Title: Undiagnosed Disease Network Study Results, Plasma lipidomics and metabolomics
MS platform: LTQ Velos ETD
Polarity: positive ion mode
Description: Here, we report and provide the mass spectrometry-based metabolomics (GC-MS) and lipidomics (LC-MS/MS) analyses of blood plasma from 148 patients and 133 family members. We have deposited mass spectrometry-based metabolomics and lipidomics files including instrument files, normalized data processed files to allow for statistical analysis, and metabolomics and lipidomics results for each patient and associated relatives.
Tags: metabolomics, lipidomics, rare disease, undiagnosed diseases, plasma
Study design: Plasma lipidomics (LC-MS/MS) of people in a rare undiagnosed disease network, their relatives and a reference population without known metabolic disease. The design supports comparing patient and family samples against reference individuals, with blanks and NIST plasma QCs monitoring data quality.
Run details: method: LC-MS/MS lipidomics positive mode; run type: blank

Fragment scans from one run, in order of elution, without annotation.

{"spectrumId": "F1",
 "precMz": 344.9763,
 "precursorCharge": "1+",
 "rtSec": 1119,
 "peakList": {"327.199": 999,"328.298": 329,"255.249": 244,"285.245": 213,"309.255": 199,"303.202": 193,"299.252": 167,"263.042": 164,"271.164": 159,"317.364": 143}}

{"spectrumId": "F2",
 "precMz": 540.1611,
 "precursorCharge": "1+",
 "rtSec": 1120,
 "peakList": {"283.049": 999,"301.059": 825,"419.033": 742,"149.045": 567,"151.042": 384,"285.046": 381,"303.057": 368,"284.049": 354,"302.060": 279,"281.051": 265}}

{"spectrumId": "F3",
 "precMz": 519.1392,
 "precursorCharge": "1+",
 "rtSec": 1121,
 "peakList": {"281.051": 999,"299.062": 815,"149.045": 667,"344.977": 302,"415.037": 262,"326.967": 180,"221.085": 149,"359.029": 144,"147.066": 130,"341.019": 104}}

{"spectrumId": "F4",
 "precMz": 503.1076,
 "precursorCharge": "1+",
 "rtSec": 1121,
 "peakList": {"149.045": 999,"281.052": 844,"299.062": 700,"415.038": 539,"344.977": 426,"221.085": 258,"326.967": 247,"341.019": 215,"147.066": 202,"359.029": 178}}

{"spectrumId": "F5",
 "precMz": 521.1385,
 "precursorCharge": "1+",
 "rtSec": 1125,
 "peakList": {"505.099": 999,"283.090": 204,"281.064": 160,"282.108": 89,"301.047": 67,"299.034": 53,"502.691": 37,"300.049": 32}}

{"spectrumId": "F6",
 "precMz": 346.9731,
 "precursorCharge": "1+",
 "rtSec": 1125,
 "peakList": {"329.279": 999,"258.230": 364,"340.013": 237,"249.033": 237,"330.190": 226,"230.290": 194,"319.009": 178,"137.106": 162,"301.305": 158,"97.104": 137}}

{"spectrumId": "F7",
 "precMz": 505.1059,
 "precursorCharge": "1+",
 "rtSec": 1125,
 "peakList": {"149.045": 999,"417.036": 492,"283.049": 433,"281.052": 391,"299.062": 355,"301.059": 350,"346.974": 329,"151.042": 268,"328.964": 210,"282.052": 205}}

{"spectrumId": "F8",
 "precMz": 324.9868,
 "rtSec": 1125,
 "peakList": {"324.987": 999,"309.964": 6}}

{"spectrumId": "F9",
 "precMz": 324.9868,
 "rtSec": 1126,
 "peakList": {"307.216": 999,"237.127": 200,"265.067": 199,"279.314": 191,"289.287": 139,"306.197": 125,"267.224": 111,"263.305": 81,"247.109": 77,"269.168": 75}}

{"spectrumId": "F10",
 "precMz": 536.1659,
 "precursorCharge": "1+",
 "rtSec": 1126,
 "peakList": {"281.051": 999,"299.062": 825,"415.037": 542,"149.045": 523,"344.977": 205,"341.018": 151,"221.085": 141,"359.029": 133,"147.066": 114,"223.064": 108}}

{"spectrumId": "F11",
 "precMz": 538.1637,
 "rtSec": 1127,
 "peakList": {"417.036": 999,"283.049": 797,"281.051": 744,"301.059": 654,"149.045": 616,"299.062": 614,"282.052": 327,"300.063": 252,"151.042": 180,"361.027": 165}}

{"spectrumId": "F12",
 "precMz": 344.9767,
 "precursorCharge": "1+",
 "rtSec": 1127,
 "peakList": {"327.258": 999,"183.160": 599,"255.212": 481,"303.078": 360,"233.238": 350,"213.249": 308,"131.011": 244,"287.061": 242,"244.249": 239,"245.263": 223}}

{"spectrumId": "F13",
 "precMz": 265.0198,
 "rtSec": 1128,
 "peakList": {"247.163": 999,"133.133": 277,"132.166": 273,"229.207": 229,"219.143": 226,"246.218": 208,"205.190": 170,"207.149": 138,"153.087": 108,"223.128": 107}}

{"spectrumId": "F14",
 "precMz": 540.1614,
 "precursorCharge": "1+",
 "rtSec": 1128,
 "peakList": {"283.049": 999,"301.059": 939,"419.032": 847,"149.045": 541,"151.042": 469,"285.046": 407,"303.057": 339,"284.049": 313,"282.052": 279,"302.060": 271}}

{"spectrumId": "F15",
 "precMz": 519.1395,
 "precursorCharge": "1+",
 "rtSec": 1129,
 "peakList": {"281.051": 999,"299.062": 729,"149.045": 488,"415.039": 219,"344.978": 178,"341.015": 152,"221.085": 136,"359.026": 127,"147.066": 121,"326.970": 107}}

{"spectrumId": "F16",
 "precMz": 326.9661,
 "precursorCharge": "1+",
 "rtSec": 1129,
 "peakList": {"326.966": 999,"98.984": 23,"311.942": 13}}

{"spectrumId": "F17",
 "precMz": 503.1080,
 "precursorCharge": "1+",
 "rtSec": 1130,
 "peakList": {"149.045": 999,"281.052": 773,"299.062": 639,"415.038": 499,"344.977": 404,"326.966": 254,"221.085": 229,"147.066": 200,"341.019": 187,"359.029": 158}}

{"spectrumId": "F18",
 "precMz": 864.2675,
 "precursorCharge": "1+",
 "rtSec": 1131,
 "peakList": {"355.071": 999,"237.080": 638,"359.030": 363,"285.009": 295,"281.052": 279,"341.017": 266,"299.063": 198,"266.999": 124,"225.043": 119,"326.921": 86}}

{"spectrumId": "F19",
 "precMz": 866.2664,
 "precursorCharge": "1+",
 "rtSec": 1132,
 "peakList": {"817.307": 999,"831.267": 296,"816.525": 289,"355.090": 286,"357.094": 248,"356.105": 128,"505.105": 113,"447.128": 104,"579.141": 92,"431.072": 90}}

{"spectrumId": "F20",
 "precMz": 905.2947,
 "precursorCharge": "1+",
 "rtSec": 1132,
 "peakList": {"887.760": 999,"817.269": 473,"886.747": 222,"888.873": 208,"845.683": 207,"775.844": 193,"743.038": 183,"683.246": 161,"859.667": 126,"844.008": 122}}

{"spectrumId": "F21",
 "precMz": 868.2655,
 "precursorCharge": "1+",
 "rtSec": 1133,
 "peakList": {"819.141": 999,"833.173": 216,"357.071": 181,"355.059": 112,"581.231": 74,"358.118": 73,"447.152": 71,"505.162": 66,"356.135": 65,"431.145": 51}}

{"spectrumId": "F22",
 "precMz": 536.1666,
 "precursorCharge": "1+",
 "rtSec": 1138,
 "peakList": {"281.052": 999,"299.062": 841,"149.045": 542,"415.038": 529,"344.977": 189,"341.019": 163,"221.085": 148,"359.029": 146,"326.966": 114,"147.066": 114}}

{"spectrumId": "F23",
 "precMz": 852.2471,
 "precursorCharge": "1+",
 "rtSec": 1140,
 "peakList": {"445.105": 999,"371.058": 832,"355.094": 526,"519.108": 397,"429.070": 393,"296.977": 239,"281.003": 239,"341.016": 221,"503.167": 127,"701.143": 126}}

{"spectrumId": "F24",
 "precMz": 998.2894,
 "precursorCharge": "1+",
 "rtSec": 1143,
 "peakList": {"963.141": 999,"429.063": 404,"503.074": 339,"355.046": 308,"371.144": 138,"445.093": 105,"281.103": 99,"961.786": 74,"341.034": 53,"725.175": 50}}

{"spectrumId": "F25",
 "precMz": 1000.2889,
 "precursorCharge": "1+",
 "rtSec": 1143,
 "peakList": {"965.258": 999,"964.116": 211,"429.198": 193,"505.173": 193,"503.256": 147,"431.135": 143,"430.152": 119,"355.115": 98,"504.222": 95,"356.217": 91}}

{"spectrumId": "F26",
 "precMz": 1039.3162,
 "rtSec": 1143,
 "peakList": {"1007.278": 999,"978.765": 972,"1021.838": 962,"1021.164": 772,"811.636": 656,"979.593": 629,"751.873": 604,"924.743": 581,"1012.344": 576,"939.656": 530}}

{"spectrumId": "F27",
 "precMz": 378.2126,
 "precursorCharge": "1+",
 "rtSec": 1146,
 "peakList": {"360.311": 999,"361.273": 685,"99.079": 430,"157.051": 379,"115.147": 372,"97.070": 372,"113.066": 331,"248.183": 275,"318.224": 244,"123.154": 215}}

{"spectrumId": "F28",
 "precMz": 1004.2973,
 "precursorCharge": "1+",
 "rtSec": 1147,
 "peakList": {"987.004": 999,"969.268": 976}}

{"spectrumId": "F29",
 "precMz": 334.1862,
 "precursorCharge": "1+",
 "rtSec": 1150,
 "peakList": {"317.142": 999,"316.170": 785,"169.120": 302,"215.185": 256,"113.129": 246,"299.193": 244,"97.038": 234,"101.028": 230,"171.143": 204,"149.112": 198}}

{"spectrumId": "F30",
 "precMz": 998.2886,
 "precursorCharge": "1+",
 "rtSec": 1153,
 "peakList": {"963.331": 999,"355.066": 486,"429.084": 460,"503.126": 409,"962.415": 356,"445.070": 234,"371.134": 223,"281.073": 191,"979.620": 177,"980.684": 163}}

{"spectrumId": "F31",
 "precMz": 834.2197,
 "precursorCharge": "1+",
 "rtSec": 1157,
 "peakList": {"355.071": 999,"281.052": 366,"299.062": 335,"285.010": 269,"223.064": 267,"341.018": 253,"359.029": 237,"225.043": 138,"267.000": 114,"149.045": 75}}

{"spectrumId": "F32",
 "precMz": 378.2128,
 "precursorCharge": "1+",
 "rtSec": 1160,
 "peakList": {"361.231": 999,"360.298": 986,"318.118": 459,"99.110": 353,"157.157": 294,"113.072": 289,"97.093": 274,"248.210": 264,"123.103": 252,"115.126": 244}}

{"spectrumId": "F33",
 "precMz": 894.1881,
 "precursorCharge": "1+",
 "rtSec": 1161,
 "peakList": {"668.956": 999,"149.045": 924,"594.938": 604,"534.971": 554,"460.953": 343,"221.085": 317,"147.066": 183,"225.043": 177,"239.096": 157,"281.052": 150}}

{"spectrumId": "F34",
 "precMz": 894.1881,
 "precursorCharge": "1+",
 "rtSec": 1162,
 "peakList": {"859.138": 999,"877.113": 769,"845.111": 343,"861.195": 141,"757.065": 53,"860.552": 48,"875.838": 38}}

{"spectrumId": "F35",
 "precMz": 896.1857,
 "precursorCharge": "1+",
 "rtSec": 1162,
 "peakList": {"861.222": 999,"879.176": 757,"847.116": 340,"863.161": 163,"860.238": 102,"878.116": 83,"759.225": 49,"861.891": 38,"879.969": 33}}

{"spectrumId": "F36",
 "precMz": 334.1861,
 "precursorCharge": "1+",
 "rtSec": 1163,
 "peakList": {"317.142": 999,"316.252": 973,"171.155": 315,"169.051": 301,"157.120": 259,"97.077": 250,"299.187": 237,"149.144": 207,"215.073": 198,"113.083": 194}}

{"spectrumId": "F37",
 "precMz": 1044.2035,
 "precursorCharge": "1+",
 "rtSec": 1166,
 "peakList": {"993.188": 999,"1009.372": 456,"1008.722": 256,"993.857": 50,"905.332": 44}}

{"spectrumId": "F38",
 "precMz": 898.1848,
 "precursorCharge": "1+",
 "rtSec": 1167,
 "peakList": {"863.178": 999,"881.070": 976,"849.315": 240,"865.228": 139,"791.209": 71,"761.053": 43,"881.887": 41,"879.389": 39,"848.586": 36,"864.379": 31}}

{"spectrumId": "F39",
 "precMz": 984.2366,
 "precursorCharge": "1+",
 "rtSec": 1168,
 "peakList": {"966.230": 999,"966.999": 941,"711.336": 820,"949.182": 651,"924.522": 531,"940.721": 531,"899.462": 420,"967.804": 395,"922.590": 384,"727.609": 369}}

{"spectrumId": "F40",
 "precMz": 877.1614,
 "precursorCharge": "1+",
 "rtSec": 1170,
 "peakList": {"787.100": 999,"859.781": 878,"771.097": 739,"858.909": 689,"577.511": 439,"845.237": 401,"860.876": 270,"788.922": 242,"817.498": 205,"747.565": 196}}

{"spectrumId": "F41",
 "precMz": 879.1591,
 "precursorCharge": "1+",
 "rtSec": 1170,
 "peakList": {"861.654": 999,"789.148": 987,"773.254": 660,"860.952": 519,"846.942": 369,"862.521": 357,"819.633": 276,"772.520": 250,"759.249": 234,"791.390": 233}}

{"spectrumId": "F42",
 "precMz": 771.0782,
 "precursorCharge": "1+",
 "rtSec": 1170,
 "peakList": {"594.938": 999,"149.045": 580,"460.952": 384,"221.085": 235,"281.052": 143,"147.066": 129,"299.062": 112,"239.095": 89,"167.056": 87,"400.986": 84}}

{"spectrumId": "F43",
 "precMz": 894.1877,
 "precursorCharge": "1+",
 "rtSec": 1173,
 "peakList": {"877.205": 999,"876.403": 389,"787.189": 340,"859.251": 109,"771.166": 87,"786.498": 67,"845.084": 61,"861.200": 50,"878.418": 41,"877.807": 32}}

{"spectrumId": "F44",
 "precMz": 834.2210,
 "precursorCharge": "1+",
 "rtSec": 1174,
 "peakList": {"355.071": 999,"281.052": 336,"285.010": 297,"223.064": 288,"299.062": 285,"341.019": 201,"359.029": 190,"225.044": 131,"267.000": 110,"429.090": 84}}

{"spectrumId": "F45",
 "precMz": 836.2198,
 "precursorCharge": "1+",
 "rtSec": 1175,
 "peakList": {"355.071": 999,"357.069": 643,"356.071": 448,"281.052": 398,"223.064": 371,"285.010": 362,"299.062": 307,"225.044": 196,"301.060": 167,"341.018": 159}}

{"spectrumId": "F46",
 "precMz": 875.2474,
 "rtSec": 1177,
 "peakList": {"857.741": 999,"857.012": 552,"814.898": 446,"575.537": 421,"577.578": 413,"745.451": 376,"815.561": 350,"601.577": 318,"817.431": 227,"701.368": 200}}

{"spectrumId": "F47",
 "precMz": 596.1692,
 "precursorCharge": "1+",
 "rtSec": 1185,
 "peakList": {"355.071": 999,"221.085": 301,"285.010": 239,"281.052": 179,"299.062": 151,"149.045": 148,"400.985": 142,"239.095": 111,"415.037": 99,"267.000": 96}}

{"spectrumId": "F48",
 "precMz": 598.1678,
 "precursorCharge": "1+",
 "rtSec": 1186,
 "peakList": {"357.069": 999,"355.071": 622,"356.071": 407,"221.085": 348,"285.010": 243,"149.045": 224,"402.984": 188,"281.052": 184,"287.007": 173,"299.062": 131}}

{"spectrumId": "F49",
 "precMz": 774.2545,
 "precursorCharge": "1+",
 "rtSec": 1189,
 "peakList": {"355.071": 999,"285.010": 301,"341.018": 294,"359.029": 264,"281.052": 259,"299.062": 224,"223.064": 142,"267.000": 119,"429.089": 93,"225.043": 90}}

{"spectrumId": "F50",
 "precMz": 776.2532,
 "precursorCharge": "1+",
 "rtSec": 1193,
 "peakList": {"355.071": 999,"357.068": 830,"356.072": 593,"285.010": 375,"281.052": 332,"359.029": 325,"343.018": 290,"341.019": 249,"223.064": 221,"361.026": 218}}

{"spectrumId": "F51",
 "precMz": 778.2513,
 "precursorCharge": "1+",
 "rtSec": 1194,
 "peakList": {"447.131": 999,"373.111": 970,"449.113": 611,"448.119": 515,"357.161": 487,"374.157": 380,"371.141": 370,"431.118": 360,"446.108": 347,"372.129": 338}}

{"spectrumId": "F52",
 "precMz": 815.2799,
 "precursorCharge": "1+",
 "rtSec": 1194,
 "peakList": {"796.576": 999,"184.074": 656,"797.583": 525,"123.043": 251,"245.992": 232,"446.220": 230,"175.971": 224,"677.851": 211,"699.876": 202,"281.909": 202}}

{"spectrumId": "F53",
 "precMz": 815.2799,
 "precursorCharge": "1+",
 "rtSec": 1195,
 "peakList": {"797.730": 999,"796.895": 822,"755.194": 765,"685.438": 714,"799.075": 586,"757.357": 523,"727.579": 472,"725.294": 466,"755.856": 360,"571.297": 344}}

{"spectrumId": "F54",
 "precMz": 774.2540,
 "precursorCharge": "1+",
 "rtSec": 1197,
 "peakList": {"355.071": 999,"341.018": 305,"285.010": 276,"281.052": 262,"359.029": 239,"299.062": 221,"223.064": 145,"266.999": 115,"149.045": 102,"225.043": 90}}

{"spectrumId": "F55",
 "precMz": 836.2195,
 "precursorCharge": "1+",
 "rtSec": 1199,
 "peakList": {"819.381": 999,"818.642": 230,"817.780": 109,"729.197": 66,"792.251": 32}}

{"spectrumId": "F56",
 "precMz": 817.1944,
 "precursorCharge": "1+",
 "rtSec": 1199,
 "peakList": {"711.096": 999,"727.142": 820,"785.165": 419,"697.128": 314,"799.226": 311,"623.138": 138,"800.740": 66,"801.343": 61,"221.054": 46,"609.020": 41}}

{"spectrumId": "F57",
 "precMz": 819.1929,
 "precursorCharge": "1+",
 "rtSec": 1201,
 "peakList": {"713.145": 999,"729.179": 834,"801.227": 488,"787.202": 466,"699.124": 358,"728.390": 220,"625.092": 165,"712.236": 148,"803.281": 127,"802.441": 77}}

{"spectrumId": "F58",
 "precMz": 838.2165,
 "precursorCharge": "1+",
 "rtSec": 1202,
 "peakList": {"821.117": 999,"821.924": 88,"819.878": 72,"805.271": 63,"779.735": 58,"777.710": 56,"792.120": 52,"803.341": 49,"731.179": 45,"794.001": 43}}

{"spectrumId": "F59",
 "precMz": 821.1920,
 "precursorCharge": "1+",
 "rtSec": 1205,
 "peakList": {"803.532": 999,"731.328": 747,"715.306": 693,"789.253": 543,"701.240": 273,"804.639": 233,"730.401": 185,"802.485": 171,"763.341": 169,"714.204": 155}}

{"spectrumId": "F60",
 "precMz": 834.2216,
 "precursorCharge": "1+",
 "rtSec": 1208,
 "peakList": {"817.286": 999,"743.335": 174,"742.543": 130,"815.882": 117,"727.222": 117,"799.267": 113,"505.219": 108,"785.292": 73,"504.120": 69,"711.202": 66}}

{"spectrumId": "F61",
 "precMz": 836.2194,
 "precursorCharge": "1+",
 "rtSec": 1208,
 "peakList": {"819.355": 999,"818.647": 577,"801.524": 266,"729.156": 240,"827.677": 215,"803.060": 157,"817.665": 152,"787.205": 129,"699.215": 106,"776.548": 100}}

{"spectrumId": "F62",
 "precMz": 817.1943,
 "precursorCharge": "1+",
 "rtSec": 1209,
 "peakList": {"711.185": 999,"727.250": 818,"799.091": 554,"785.167": 553,"697.125": 387,"799.768": 281,"623.078": 228,"726.557": 210,"800.839": 200,"757.650": 166}}

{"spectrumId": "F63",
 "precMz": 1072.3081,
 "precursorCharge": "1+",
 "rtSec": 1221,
 "peakList": {"1038.086": 999,"355.048": 304,"503.252": 179,"429.047": 173,"504.102": 153,"356.052": 132,"430.097": 116,"445.163": 97,"371.097": 87,"280.993": 86}}

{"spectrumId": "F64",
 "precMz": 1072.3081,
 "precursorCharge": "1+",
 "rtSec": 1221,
 "peakList": {"1037.202": 999,"355.040": 485,"429.080": 416,"503.134": 371,"1035.926": 190,"445.130": 188,"371.083": 125,"281.042": 117,"577.170": 114,"341.010": 102}}

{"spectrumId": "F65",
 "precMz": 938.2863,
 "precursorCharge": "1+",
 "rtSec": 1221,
 "peakList": {"355.071": 999,"237.079": 685,"341.019": 427,"359.029": 382,"285.010": 347,"281.052": 277,"299.062": 276,"225.044": 149,"223.064": 137,"149.045": 132}}

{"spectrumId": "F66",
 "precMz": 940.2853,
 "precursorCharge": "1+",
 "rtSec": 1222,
 "peakList": {"891.290": 999,"890.593": 467,"429.075": 367,"431.058": 357,"905.224": 253,"430.092": 237,"355.086": 236,"356.136": 152,"357.090": 129,"371.199": 81}}

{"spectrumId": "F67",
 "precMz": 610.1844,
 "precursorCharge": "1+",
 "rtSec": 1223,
 "peakList": {"355.071": 999,"221.085": 297,"285.010": 234,"281.052": 186,"299.063": 156,"149.045": 148,"400.986": 146,"415.038": 112,"239.096": 102,"267.000": 89}}

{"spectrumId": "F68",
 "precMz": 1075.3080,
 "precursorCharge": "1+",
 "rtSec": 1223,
 "peakList": {"1040.114": 999,"355.102": 213,"505.169": 157,"356.104": 145,"430.129": 142,"1038.350": 114,"431.213": 102,"357.029": 97,"504.179": 94,"429.173": 87}}

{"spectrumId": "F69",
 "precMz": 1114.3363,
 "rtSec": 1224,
 "peakList": {"1026.213": 999,"1025.399": 825,"1010.677": 677,"1079.141": 647,"816.575": 638,"1068.876": 637,"1096.160": 628,"1052.635": 619,"954.484": 608,"940.821": 599}}

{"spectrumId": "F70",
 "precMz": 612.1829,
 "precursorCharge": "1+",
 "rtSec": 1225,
 "peakList": {"357.068": 999,"355.071": 744,"356.071": 534,"221.085": 391,"285.010": 256,"149.045": 243,"281.052": 180,"402.984": 174,"299.062": 162,"287.007": 162}}

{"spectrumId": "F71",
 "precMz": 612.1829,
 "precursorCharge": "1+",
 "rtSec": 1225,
 "peakList": {"357.086": 999,"355.163": 781,"356.141": 677,"579.208": 92,"221.149": 56,"373.162": 56,"595.203": 54,"281.099": 47,"371.172": 44,"372.147": 42}}

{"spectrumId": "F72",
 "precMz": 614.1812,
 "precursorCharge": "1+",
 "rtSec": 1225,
 "peakList": {"357.069": 999,"358.069": 519,"359.067": 514,"356.072": 335,"223.081": 258,"355.071": 252,"221.085": 234,"287.007": 224,"149.045": 213,"283.049": 165}}

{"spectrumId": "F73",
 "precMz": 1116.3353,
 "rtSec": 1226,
 "peakList": {"1056.714": 999,"1028.611": 474,"916.176": 470,"769.534": 446,"859.699": 433,"1097.868": 398,"1072.391": 398,"883.844": 355,"700.621": 341,"1087.199": 325}}

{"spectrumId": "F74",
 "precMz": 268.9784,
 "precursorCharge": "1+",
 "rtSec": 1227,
 "peakList": {"268.979": 999,"252.965": 14,"99.986": 10,"192.820": 8}}

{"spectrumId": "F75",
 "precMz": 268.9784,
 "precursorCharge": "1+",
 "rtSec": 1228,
 "peakList": {"251.277": 999,"205.210": 108,"223.184": 106,"227.279": 103,"169.190": 80,"228.086": 66,"165.068": 63,"210.216": 61,"209.229": 60,"181.163": 58}}

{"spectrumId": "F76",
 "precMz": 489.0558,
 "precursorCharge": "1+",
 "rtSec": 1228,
 "peakList": {"400.985": 999,"418.995": 306,"149.045": 176,"147.065": 34}}

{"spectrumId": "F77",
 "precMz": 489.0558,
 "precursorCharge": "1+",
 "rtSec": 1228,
 "peakList": {"401.018": 999,"419.080": 64,"471.382": 46,"480.885": 43}}

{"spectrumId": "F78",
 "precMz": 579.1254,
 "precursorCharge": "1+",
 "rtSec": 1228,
 "peakList": {"357.111": 999,"417.068": 637,"491.079": 481,"221.153": 456,"223.084": 405,"355.080": 382,"561.515": 218,"222.100": 206,"281.024": 202,"283.112": 177}}

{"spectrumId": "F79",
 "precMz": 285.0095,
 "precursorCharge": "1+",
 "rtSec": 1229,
 "peakList": {"268.981": 999,"267.201": 862,"266.148": 189,"225.214": 145,"140.138": 138,"243.136": 124,"155.068": 120,"207.219": 115,"171.177": 101,"122.153": 82}}

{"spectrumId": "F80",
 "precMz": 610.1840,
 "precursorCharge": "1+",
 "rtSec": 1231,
 "peakList": {"355.071": 999,"221.085": 300,"285.010": 230,"281.052": 188,"299.062": 153,"149.045": 143,"400.985": 137,"239.095": 107,"415.037": 105,"266.999": 92}}

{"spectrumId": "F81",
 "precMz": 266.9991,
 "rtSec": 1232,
 "peakList": {"267.000": 999,"250.968": 12,"251.975": 6}}

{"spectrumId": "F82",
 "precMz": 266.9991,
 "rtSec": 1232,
 "peakList": {"249.246": 999,"209.142": 321,"225.228": 251,"207.084": 228,"248.215": 215,"169.114": 194,"211.141": 160,"231.172": 133,"123.166": 133,"221.140": 107}}

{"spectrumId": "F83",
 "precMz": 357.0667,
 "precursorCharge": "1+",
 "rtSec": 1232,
 "peakList": {"357.068": 999,"287.007": 629,"286.010": 269,"268.997": 242,"285.010": 229,"268.000": 109,"267.000": 90,"341.035": 24}}

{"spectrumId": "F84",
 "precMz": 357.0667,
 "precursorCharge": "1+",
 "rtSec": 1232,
 "peakList": {"269.008": 999,"287.037": 337,"268.051": 215,"266.999": 193,"341.117": 95,"285.137": 89,"286.091": 81,"271.101": 75,"339.197": 47}}

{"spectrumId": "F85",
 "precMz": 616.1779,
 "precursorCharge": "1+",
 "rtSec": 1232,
 "peakList": {"359.066": 999,"357.068": 632,"358.068": 621,"360.067": 357,"223.081": 320,"361.064": 286,"287.007": 229,"151.042": 189,"288.007": 148,"404.982": 147}}

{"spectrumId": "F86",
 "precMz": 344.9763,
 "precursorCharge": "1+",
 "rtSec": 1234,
 "peakList": {"327.247": 999,"328.144": 502,"255.108": 282,"213.226": 247,"285.174": 218,"263.042": 211,"299.019": 187,"309.211": 183,"273.240": 156,"287.156": 155}}

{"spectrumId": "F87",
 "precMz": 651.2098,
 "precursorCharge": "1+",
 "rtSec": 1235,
 "peakList": {"633.552": 999,"591.243": 691,"563.054": 498,"521.425": 480,"488.980": 469,"221.149": 405,"632.720": 379,"634.514": 335,"535.425": 205,"295.005": 201}}

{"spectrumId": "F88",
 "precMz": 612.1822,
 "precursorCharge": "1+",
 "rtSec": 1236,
 "peakList": {"357.068": 999,"355.071": 655,"356.071": 454,"221.085": 337,"285.010": 214,"149.045": 211,"281.051": 188,"402.983": 179,"287.007": 161,"239.095": 154}}

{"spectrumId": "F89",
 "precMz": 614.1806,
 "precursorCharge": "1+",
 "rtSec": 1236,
 "peakList": {"357.069": 999,"359.066": 590,"358.069": 493,"221.085": 272,"223.081": 269,"356.072": 265,"355.071": 247,"287.007": 220,"149.045": 199,"283.049": 188}}

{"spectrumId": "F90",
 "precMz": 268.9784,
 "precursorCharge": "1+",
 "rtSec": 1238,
 "peakList": {"251.123": 999,"233.281": 242,"209.212": 178,"123.098": 86,"181.136": 78,"223.240": 65,"227.108": 62,"137.161": 61,"127.099": 60,"211.096": 58}}

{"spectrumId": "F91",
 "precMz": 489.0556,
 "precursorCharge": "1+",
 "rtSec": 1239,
 "peakList": {"401.036": 999,"471.378": 583,"480.979": 383,"377.144": 224,"472.323": 194,"470.451": 157,"327.352": 154,"317.170": 147,"429.332": 115,"480.319": 114}}

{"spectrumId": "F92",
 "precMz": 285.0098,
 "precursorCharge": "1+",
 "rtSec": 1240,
 "peakList": {"267.168": 999,"243.065": 226,"239.240": 175,"225.139": 173,"266.216": 167,"211.143": 150,"268.125": 141,"249.175": 133,"123.049": 119,"227.034": 96}}

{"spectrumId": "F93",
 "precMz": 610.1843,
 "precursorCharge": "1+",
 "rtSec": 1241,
 "peakList": {"355.071": 999,"221.085": 287,"285.010": 226,"281.052": 177,"149.045": 144,"299.062": 144,"400.986": 138,"415.038": 102,"239.096": 101,"267.000": 84}}

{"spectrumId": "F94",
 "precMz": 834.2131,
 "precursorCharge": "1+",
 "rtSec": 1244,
 "peakList": {"355.071": 999,"650.525": 568,"281.052": 283,"149.045": 267,"199.079": 225,"150.935": 213,"821.254": 198,"131.071": 197,"489.182": 195,"168.213": 192}}

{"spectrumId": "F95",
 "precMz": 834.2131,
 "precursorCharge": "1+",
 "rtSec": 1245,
 "peakList": {"445.070": 999,"371.080": 916,"355.037": 866,"817.331": 649,"429.062": 527,"816.701": 346,"519.121": 302,"281.110": 200,"341.005": 193,"503.083": 192}}

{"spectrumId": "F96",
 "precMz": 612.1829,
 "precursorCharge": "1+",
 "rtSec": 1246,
 "peakList": {"357.068": 999,"355.071": 716,"356.071": 526,"221.085": 374,"149.045": 273,"285.010": 243,"281.051": 185,"402.983": 185,"287.007": 173,"299.062": 163}}

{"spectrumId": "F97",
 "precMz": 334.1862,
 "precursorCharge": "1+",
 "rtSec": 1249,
 "peakList": {"317.148": 999,"316.227": 713,"215.193": 374,"299.227": 248,"157.173": 224,"169.139": 221,"99.053": 219,"167.194": 202,"113.139": 190,"274.121": 169}}

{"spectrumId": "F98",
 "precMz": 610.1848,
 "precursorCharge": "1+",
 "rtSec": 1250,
 "peakList": {"355.071": 999,"221.085": 292,"285.010": 230,"281.052": 182,"400.986": 151,"299.062": 150,"149.045": 142,"239.095": 108,"415.038": 105,"267.000": 86}}

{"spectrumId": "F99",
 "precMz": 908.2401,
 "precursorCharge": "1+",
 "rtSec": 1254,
 "peakList": {"355.071": 999,"281.052": 326,"341.019": 318,"285.010": 306,"359.029": 290,"299.062": 261,"223.064": 204,"225.043": 128,"267.000": 112,"429.090": 112}}

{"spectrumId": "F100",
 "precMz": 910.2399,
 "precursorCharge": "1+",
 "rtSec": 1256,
 "peakList": {"355.071": 999,"357.068": 443,"356.071": 415,"281.052": 386,"285.010": 338,"299.062": 302,"341.018": 291,"359.029": 283,"223.064": 236,"342.018": 161}}

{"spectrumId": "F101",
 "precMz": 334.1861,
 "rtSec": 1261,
 "peakList": {"317.187": 999,"316.208": 632,"215.106": 296,"97.114": 260,"113.104": 162,"115.120": 156,"171.188": 153,"157.189": 151,"299.251": 135,"204.190": 129}}

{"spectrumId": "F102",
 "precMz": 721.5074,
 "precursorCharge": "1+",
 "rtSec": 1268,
 "peakList": {"661.631": 999,"703.954": 839,"703.151": 774,"591.318": 742,"663.595": 698,"283.328": 598,"694.636": 505,"574.630": 380,"685.879": 359,"621.586": 347}}

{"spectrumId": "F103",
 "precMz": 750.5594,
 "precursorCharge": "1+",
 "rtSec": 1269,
 "peakList": {"750.560": 999,"663.431": 471,"732.570": 270,"690.379": 111,"731.664": 110,"733.534": 110,"706.267": 79,"704.435": 71,"692.543": 68,"620.444": 67}}

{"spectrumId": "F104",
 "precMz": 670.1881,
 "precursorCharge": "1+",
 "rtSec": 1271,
 "peakList": {"341.019": 999,"359.029": 958,"355.071": 722,"221.085": 473,"429.090": 397,"149.045": 325,"225.044": 298,"285.010": 227,"281.052": 186,"400.986": 167}}

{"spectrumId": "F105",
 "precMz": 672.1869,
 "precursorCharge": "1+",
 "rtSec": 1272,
 "peakList": {"343.016": 999,"361.027": 871,"341.018": 860,"359.029": 817,"357.068": 663,"221.085": 640,"355.071": 618,"149.045": 555,"342.019": 509,"431.088": 484}}

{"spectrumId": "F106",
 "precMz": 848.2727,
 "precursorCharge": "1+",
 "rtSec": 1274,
 "peakList": {"355.071": 999,"359.029": 330,"285.010": 318,"341.018": 302,"281.051": 262,"299.062": 220,"266.999": 117,"149.045": 110,"223.064": 101,"429.090": 91}}

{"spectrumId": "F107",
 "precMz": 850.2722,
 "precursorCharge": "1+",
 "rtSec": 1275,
 "peakList": {"355.070": 999,"357.068": 756,"356.071": 367,"281.052": 358,"285.010": 357,"359.029": 318,"341.018": 303,"299.063": 261,"149.045": 221,"343.016": 195}}

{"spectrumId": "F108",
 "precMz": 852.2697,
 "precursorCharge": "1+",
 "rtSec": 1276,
 "peakList": {"373.082": 999,"447.113": 780,"357.130": 564,"448.125": 452,"371.180": 443,"372.082": 401,"374.151": 399,"449.099": 340,"431.096": 321,"446.116": 305}}

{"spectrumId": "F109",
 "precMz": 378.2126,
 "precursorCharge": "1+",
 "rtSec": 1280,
 "peakList": {"361.187": 999,"360.382": 983,"318.214": 431,"157.098": 341,"343.203": 314,"99.047": 305,"115.052": 302,"248.178": 282,"97.043": 277,"113.020": 214}}

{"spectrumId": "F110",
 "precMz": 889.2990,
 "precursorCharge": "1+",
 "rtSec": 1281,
 "peakList": {"871.825": 999,"870.855": 648,"828.810": 445,"829.625": 414,"759.518": 284,"845.252": 250,"815.477": 177,"852.855": 172,"309.285": 160,"854.631": 159}}

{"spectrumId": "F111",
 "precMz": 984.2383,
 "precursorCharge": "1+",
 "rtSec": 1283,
 "peakList": {"966.281": 999,"967.131": 654,"924.192": 295,"899.518": 283,"283.288": 282,"968.137": 264,"940.591": 182,"784.311": 141,"921.914": 137,"896.573": 130}}

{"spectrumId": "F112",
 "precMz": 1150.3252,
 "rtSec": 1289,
 "peakList": {"1115.422": 999,"357.309": 298,"1114.315": 251,"1113.309": 245,"992.800": 188,"705.504": 138,"922.667": 131,"504.145": 129,"1090.292": 128,"857.952": 127}}

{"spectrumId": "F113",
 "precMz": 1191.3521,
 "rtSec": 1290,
 "peakList": {"577.349": 999,"959.730": 819,"902.677": 638,"1117.273": 635,"781.425": 593,"1122.193": 585,"1091.022": 580,"1173.888": 579,"997.638": 524,"988.380": 496}}

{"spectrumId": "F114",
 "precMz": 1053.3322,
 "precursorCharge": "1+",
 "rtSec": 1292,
 "peakList": {"965.156": 999,"1035.928": 744,"1035.230": 628,"993.722": 393,"968.536": 305,"992.525": 240,"1018.187": 222,"877.133": 221,"1036.914": 185,"785.354": 175}}

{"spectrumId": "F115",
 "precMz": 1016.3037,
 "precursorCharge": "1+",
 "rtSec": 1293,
 "peakList": {"967.178": 999,"431.158": 257,"981.286": 170,"505.224": 166,"429.119": 122,"430.066": 114,"432.100": 85,"507.193": 85,"355.166": 83,"506.152": 80}}

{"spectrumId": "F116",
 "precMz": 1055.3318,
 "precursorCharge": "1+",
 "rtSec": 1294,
 "peakList": {"1037.811": 999,"967.198": 606,"925.133": 356,"811.551": 284,"970.498": 283,"665.585": 264,"995.367": 247,"966.497": 242,"1037.156": 233,"890.895": 230}}

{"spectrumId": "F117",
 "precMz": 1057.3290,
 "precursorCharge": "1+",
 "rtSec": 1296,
 "peakList": {"969.427": 999,"997.649": 889,"925.925": 808,"1039.875": 793,"1038.923": 682,"1020.587": 666,"1041.021": 666,"804.677": 663,"999.696": 660,"869.373": 649}}

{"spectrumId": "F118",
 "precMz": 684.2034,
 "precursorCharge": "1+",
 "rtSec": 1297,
 "peakList": {"341.020": 999,"359.030": 881,"355.072": 734,"221.086": 513,"429.091": 440,"149.046": 358,"225.044": 348,"285.011": 223,"281.052": 196,"342.020": 189}}
